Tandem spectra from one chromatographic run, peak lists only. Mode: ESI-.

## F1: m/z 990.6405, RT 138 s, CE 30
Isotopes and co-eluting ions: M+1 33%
strong (>30%): 722.516
medium (5-30%): 722.589 750.538 916.723
weak (<5%): 628.301 674.366 720.521

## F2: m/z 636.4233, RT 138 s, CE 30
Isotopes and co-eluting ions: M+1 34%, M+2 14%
strong (>30%): 199.139 436.287
medium (5-30%): 199.131 217.151

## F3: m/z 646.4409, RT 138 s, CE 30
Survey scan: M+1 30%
strong (>30%): 199.133 646.444
medium (5-30%): 464.321

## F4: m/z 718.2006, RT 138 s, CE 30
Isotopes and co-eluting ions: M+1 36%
strong (>30%): 257.226 301.214 301.234 303.227 434.267 436.290

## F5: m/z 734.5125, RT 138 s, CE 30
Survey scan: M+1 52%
strong (>30%): 734.520
medium (5-30%): 301.220
weak (<5%): 257.230 315.234 432.301 450.282 450.307 730.448

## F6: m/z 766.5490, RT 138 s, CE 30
strong (>30%): 303.233 734.511
medium (5-30%): 301.211 301.229 302.209 319.221 331.257 447.287 480.347 716.519 734.532

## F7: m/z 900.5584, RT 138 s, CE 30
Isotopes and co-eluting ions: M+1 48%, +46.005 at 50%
strong (>30%): 720.495
medium (5-30%): 722.509 723.521 750.552 792.555
weak (<5%): 301.211 750.523 791.548 792.598 826.630 866.565

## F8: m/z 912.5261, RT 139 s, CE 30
strong (>30%): 720.491
medium (5-30%): 721.504 723.516 752.567
weak (<5%): 301.214 436.262 720.446 722.508 722.554 765.465 838.646

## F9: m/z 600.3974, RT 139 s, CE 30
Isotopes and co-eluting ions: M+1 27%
strong (>30%): 600.400
medium (5-30%): 375.232
weak (<5%): 239.232 403.250 403.264

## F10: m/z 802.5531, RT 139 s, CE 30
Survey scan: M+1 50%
strong (>30%): 728.555 752.556
medium (5-30%): 750.542 784.549 802.552
weak (<5%): 277.215 279.236 301.217 303.237 466.322 681.477 682.511 728.501 728.620 740.571 750.586 792.576

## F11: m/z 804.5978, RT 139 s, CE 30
strong (>30%): 730.575
medium (5-30%): 752.550 754.576
weak (<5%): 281.243 684.513 728.554

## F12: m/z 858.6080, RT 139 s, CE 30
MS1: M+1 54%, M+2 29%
strong (>30%): 784.577
medium (5-30%): 327.233 739.516 858.605

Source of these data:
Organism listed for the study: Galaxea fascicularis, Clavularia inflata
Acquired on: ABI Sciex 6600 TripleTOF
Material: whole coral holobiont
Time: 72 h
Method: HILIC, negative mode
Treatment: control (27 °C)
Sample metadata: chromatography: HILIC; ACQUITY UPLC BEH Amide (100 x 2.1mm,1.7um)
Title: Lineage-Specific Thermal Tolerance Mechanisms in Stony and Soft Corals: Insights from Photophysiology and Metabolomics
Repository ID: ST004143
